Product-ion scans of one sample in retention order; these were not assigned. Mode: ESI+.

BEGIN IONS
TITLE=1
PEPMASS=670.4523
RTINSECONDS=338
133.086 44
165.089 50
173.084 46
195.149 52
215.143 46
239.090 46
241.104 49
241.141 50
268.158 42
311.228 50
320.245 52
342.759 49
387.094 44
407.096 46
473.343 42
572.911 47
622.548 60
641.363 52
667.372 52
667.452 330
667.507 278
667.783 248
667.900 88
668.121 126
668.460 176
668.505 110
668.667 58
670.453 999
END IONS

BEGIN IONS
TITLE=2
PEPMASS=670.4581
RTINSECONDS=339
109.101 45
133.091 80
165.085 35
193.079 38
216.146 36
230.015 36
244.165 63
265.155 38
292.225 48
302.714 43
337.017 38
349.218 39
358.200 45
360.039 36
384.941 38
386.762 36
389.201 35
503.814 43
522.370 35
615.001 48
644.570 46
646.536 42
667.356 62
667.457 191
667.776 262
668.119 202
668.468 171
670.455 999
END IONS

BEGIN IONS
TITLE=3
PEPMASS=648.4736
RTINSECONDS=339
108.083 51
117.090 128
137.106 90
175.131 122
204.156 55
233.174 63
291.215 44
337.106 999
338.110 127
646.508 33
END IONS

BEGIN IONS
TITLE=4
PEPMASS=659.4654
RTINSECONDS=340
81.029 179
117.087 122
157.101 343
176.142 99
186.123 999
215.136 163
244.168 118
247.830 154
257.075 118
264.196 147
273.188 183
286.862 109
313.197 157
322.206 109
380.245 135
389.252 215
429.273 112
447.292 122
448.304 112
467.314 275
487.330 122
503.326 183
505.326 218
553.372 99
620.410 135
621.409 327
657.449 141
657.494 208
END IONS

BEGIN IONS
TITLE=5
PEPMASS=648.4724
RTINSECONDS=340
108.081 43
115.072 59
117.090 68
137.101 57
157.114 34
175.132 73
233.175 100
291.212 48
337.106 999
338.108 174
END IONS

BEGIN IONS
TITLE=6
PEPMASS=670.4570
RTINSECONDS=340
101.095 28
117.087 31
177.089 31
237.125 28
244.169 25
273.184 42
283.269 31
365.128 29
367.915 35
389.258 30
431.083 27
441.151 28
526.989 30
534.380 27
624.629 31
644.586 29
659.967 46
661.394 31
667.455 259
667.508 124
667.787 227
668.124 280
668.385 70
668.456 47
668.527 27
668.573 38
668.614 36
670.454 999
END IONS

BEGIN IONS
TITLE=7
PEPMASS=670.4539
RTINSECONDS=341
99.077 50
117.094 60
206.141 87
215.144 58
217.088 54
239.076 60
269.099 50
296.252 52
336.302 77
357.074 64
391.813 62
478.402 68
526.906 56
578.674 56
583.399 56
643.598 60
656.468 54
666.511 64
667.104 64
667.454 457
667.789 481
667.901 81
667.945 52
668.105 103
668.151 135
668.461 131
668.889 68
670.453 999
END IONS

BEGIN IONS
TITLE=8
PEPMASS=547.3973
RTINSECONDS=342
89.055 168
140.116 219
176.955 241
179.068 576
191.139 328
192.143 204
205.118 219
207.098 999
207.129 175
213.168 233
221.113 241
233.083 175
235.128 620
247.048 182
282.143 824
290.215 241
319.232 335
331.332 182
337.237 357
338.115 233
393.267 532
408.321 211
508.936 292
524.911 277
544.422 299
545.435 241
545.702 175
547.399 780
END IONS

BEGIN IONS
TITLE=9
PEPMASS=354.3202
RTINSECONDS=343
95.011 136
95.079 77
97.063 95
113.074 114
127.088 123
131.087 154
136.087 77
147.077 104
212.953 104
213.078 136
217.136 150
245.230 118
250.153 154
260.056 82
291.111 109
294.069 82
297.059 182
313.300 291
329.262 114
331.303 999
331.757 118
332.303 191
333.318 104
335.272 77
336.191 82
350.898 114
352.358 164
354.322 241
END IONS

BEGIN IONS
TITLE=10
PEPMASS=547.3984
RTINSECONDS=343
109.054 106
191.137 295
207.011 114
207.099 999
208.132 110
235.132 251
249.158 106
250.150 150
261.111 114
265.107 110
279.165 150
282.149 277
297.128 106
332.313 119
336.931 189
337.101 132
337.238 194
338.106 172
377.281 110
379.268 185
391.047 154
425.372 110
459.253 123
465.526 132
525.419 185
525.904 114
545.314 158
545.611 141
END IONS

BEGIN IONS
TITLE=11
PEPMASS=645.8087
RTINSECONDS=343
99.078 186
108.083 280
115.071 296
117.087 331
133.088 93
155.017 129
165.121 84
166.124 90
167.129 103
175.130 427
204.150 148
233.177 440
281.211 90
297.167 87
317.183 122
320.237 151
337.109 999
346.260 103
391.308 106
405.269 96
425.314 135
484.370 96
487.334 93
546.923 109
642.473 157
643.466 482
643.582 337
644.013 122
END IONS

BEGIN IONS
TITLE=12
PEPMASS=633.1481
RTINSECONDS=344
81.069 26
87.040 70
223.064 38
224.062 35
225.045 29
299.060 30
299.087 23
314.682 24
337.164 24
343.013 30
355.061 30
356.071 35
357.061 55
357.091 37
371.100 59
372.096 44
373.109 76
374.105 29
376.068 23
431.085 41
444.847 25
447.114 67
489.337 25
630.383 86
630.881 58
631.380 43
631.462 43
633.150 999
END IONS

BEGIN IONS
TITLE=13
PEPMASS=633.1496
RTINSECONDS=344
117.088 28
133.088 19
137.102 19
175.135 46
204.135 19
223.066 20
224.072 29
226.073 23
231.073 23
299.086 31
300.070 21
355.075 47
357.076 39
371.098 28
372.109 28
373.096 110
374.108 36
427.303 20
447.117 53
448.121 31
477.379 19
621.415 21
630.382 104
630.468 21
630.886 40
631.397 19
631.461 36
633.151 999
END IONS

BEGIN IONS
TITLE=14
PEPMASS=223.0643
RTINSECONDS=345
155.971 320
156.985 659
157.950 719
159.956 460
160.878 500
163.075 400
169.938 559
177.922 460
200.973 619
203.148 659
207.030 999
210.021 839
223.067 559
END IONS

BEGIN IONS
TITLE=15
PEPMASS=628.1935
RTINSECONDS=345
177.114 124
223.063 578
225.038 207
225.059 164
281.051 145
285.011 414
297.078 368
299.063 414
300.061 105
337.103 102
338.290 94
341.014 137
355.070 999
356.082 311
357.068 287
358.069 94
359.022 285
359.063 201
360.029 91
371.103 849
372.105 800
373.098 524
374.108 97
430.088 97
447.110 129
624.032 164
625.027 454
625.454 207
END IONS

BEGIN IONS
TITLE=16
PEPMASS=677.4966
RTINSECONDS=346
108.084 145
115.048 67
117.088 346
137.104 201
157.124 56
166.128 119
175.131 142
177.119 58
195.147 85
233.180 188
261.134 49
262.196 106
291.216 90
293.250 46
320.735 68
337.105 445
338.109 75
349.260 56
365.138 999
366.145 211
429.099 49
483.356 59
635.218 49
639.565 48
674.402 113
674.483 104
674.908 75
675.427 85
END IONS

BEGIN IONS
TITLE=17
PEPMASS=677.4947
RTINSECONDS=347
87.042 58
99.077 40
101.094 46
108.085 98
117.089 177
118.091 43
137.105 154
146.114 39
166.128 69
175.133 204
204.170 69
233.173 153
291.221 58
337.105 372
338.103 74
349.241 41
364.117 40
365.136 999
366.138 232
367.143 68
426.307 52
437.846 46
463.201 52
542.383 45
664.785 40
674.419 97
675.408 121
675.477 51
END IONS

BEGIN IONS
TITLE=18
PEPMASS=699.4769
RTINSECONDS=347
157.102 32
176.138 32
208.090 22
211.115 23
215.140 53
221.994 22
223.092 23
254.240 29
273.174 32
277.217 23
310.724 24
331.212 26
371.337 34
375.325 20
383.204 25
385.185 30
537.412 21
657.465 21
684.568 31
688.486 24
692.136 42
696.444 25
696.526 23
696.923 71
697.000 47
697.167 22
697.432 65
699.476 999
END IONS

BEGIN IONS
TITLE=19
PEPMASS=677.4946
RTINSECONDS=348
87.039 34
108.085 66
115.076 59
117.087 217
137.106 110
146.115 46
166.131 101
173.108 32
175.133 211
204.153 56
224.167 32
233.174 81
262.195 32
286.856 31
291.225 70
337.105 468
338.104 117
349.250 46
355.268 34
360.265 42
365.139 999
366.138 135
379.365 37
425.323 35
542.430 38
674.409 93
675.415 93
677.488 51
END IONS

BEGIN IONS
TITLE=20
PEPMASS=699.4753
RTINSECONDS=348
86.101 29
97.061 32
119.085 26
157.123 45
337.106 47
371.245 27
385.203 27
403.687 29
415.169 33
417.279 26
423.353 37
492.403 29
505.320 26
530.895 29
533.391 27
574.704 28
588.404 27
597.064 29
619.419 26
688.287 29
696.428 108
696.535 42
696.931 33
697.011 68
697.196 33
697.439 56
697.666 28
699.476 999
END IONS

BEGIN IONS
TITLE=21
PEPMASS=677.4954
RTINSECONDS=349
87.041 51
101.092 41
108.084 139
115.072 37
117.088 142
145.105 31
146.107 43
157.119 45
166.127 68
175.133 218
204.154 69
233.176 116
262.196 50
291.217 36
337.105 401
338.114 51
365.136 999
366.140 194
674.408 51
674.905 67
675.412 40
675.450 36
675.497 52
END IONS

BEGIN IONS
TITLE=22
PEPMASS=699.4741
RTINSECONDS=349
97.063 28
117.086 27
175.152 43
186.123 58
195.006 27
220.104 34
236.084 28
311.084 25
311.223 25
337.108 57
337.242 32
338.113 35
355.068 27
365.139 27
376.248 29
426.932 37
445.013 29
492.754 31
513.306 27
534.383 37
651.414 32
662.510 35
696.409 49
696.480 28
696.642 27
696.987 28
697.544 35
699.482 999
END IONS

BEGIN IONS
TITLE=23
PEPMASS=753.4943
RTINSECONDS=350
97.061 54
135.101 70
176.139 42
248.024 45
251.148 49
299.165 42
337.112 42
353.090 45
354.203 42
367.104 80
401.300 94
411.141 42
439.244 57
445.305 202
489.336 59
497.274 68
500.430 47
507.273 61
539.132 45
666.475 44
667.969 57
669.347 70
669.823 84
710.418 50
730.905 44
751.422 52
751.516 96
753.489 999
END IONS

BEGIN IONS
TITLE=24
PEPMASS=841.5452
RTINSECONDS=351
140.097 34
186.197 42
233.224 32
337.104 73
342.800 40
357.146 32
409.337 31
411.146 56
445.319 49
489.311 50
489.345 56
490.312 42
502.293 29
547.378 31
548.646 42
551.185 32
552.279 44
563.159 32
572.467 34
594.361 29
595.310 32
603.451 34
801.472 33
811.406 36
820.527 42
839.330 29
839.668 31
841.538 999
END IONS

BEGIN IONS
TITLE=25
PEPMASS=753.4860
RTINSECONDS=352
124.075 31
131.032 27
153.049 33
166.090 27
175.130 28
245.068 26
261.118 28
276.073 26
313.257 25
315.190 29
337.082 26
367.111 36
373.835 24
383.273 26
391.197 27
401.288 44
445.313 49
449.919 28
489.341 52
544.558 25
561.315 25
576.522 43
631.504 30
681.929 25
691.053 32
751.308 26
751.536 99
753.490 999
END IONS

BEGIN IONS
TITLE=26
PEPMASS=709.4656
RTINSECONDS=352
99.077 44
137.101 73
141.108 40
175.134 137
204.153 116
319.227 43
323.075 37
337.114 108
338.113 51
344.231 41
365.137 646
366.144 121
367.114 39
367.148 46
384.313 59
401.287 90
445.322 81
448.016 39
463.239 73
524.903 39
525.911 43
532.301 44
632.764 41
685.226 49
707.140 43
707.398 133
707.496 110
709.463 999
END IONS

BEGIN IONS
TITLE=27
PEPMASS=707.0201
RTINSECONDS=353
87.035 122
108.084 227
109.069 105
115.074 195
117.088 352
137.108 134
157.127 96
175.129 344
205.198 82
207.142 79
233.180 402
262.199 175
291.213 105
337.106 428
338.106 96
365.137 999
366.145 215
367.271 137
375.195 93
413.316 87
432.092 99
437.279 87
463.243 117
549.178 93
690.885 87
692.667 84
704.433 93
705.400 151
END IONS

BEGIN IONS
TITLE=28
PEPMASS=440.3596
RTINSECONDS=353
132.099 208
149.128 250
150.052 219
159.117 250
163.085 229
203.181 208
215.137 239
215.178 260
233.185 208
252.248 250
257.207 333
266.116 239
269.238 250
295.076 219
302.233 219
315.246 219
324.801 208
333.819 312
363.150 250
378.962 250
422.365 437
422.418 208
423.325 447
423.361 417
425.394 291
428.154 291
438.241 219
440.361 999
END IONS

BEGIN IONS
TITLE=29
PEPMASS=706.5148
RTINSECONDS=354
83.087 203
99.080 236
101.093 348
108.084 543
115.073 307
117.089 709
137.107 597
147.134 153
157.119 232
175.135 999
195.150 236
204.150 597
233.178 340
262.194 158
262.705 228
273.175 153
277.172 137
291.221 332
323.082 166
337.111 294
338.114 137
339.269 191
349.291 133
365.132 763
366.141 253
401.280 187
490.291 149
704.540 149
END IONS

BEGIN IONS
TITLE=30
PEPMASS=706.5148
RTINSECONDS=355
99.077 263
108.083 854
115.073 455
116.074 155
117.088 835
133.086 206
135.098 188
137.108 375
157.122 174
175.137 389
204.155 535
215.161 155
233.177 783
262.186 216
291.233 244
320.239 183
337.107 511
365.143 999
365.196 160
366.139 544
367.273 249
401.210 192
407.296 164
482.259 183
484.339 164
703.421 202
703.498 183
706.525 225
END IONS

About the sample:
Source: Homo sapiens
Mass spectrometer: maXis
Clinical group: healthy
Material: feces
Title: DrugMetabolism
Repository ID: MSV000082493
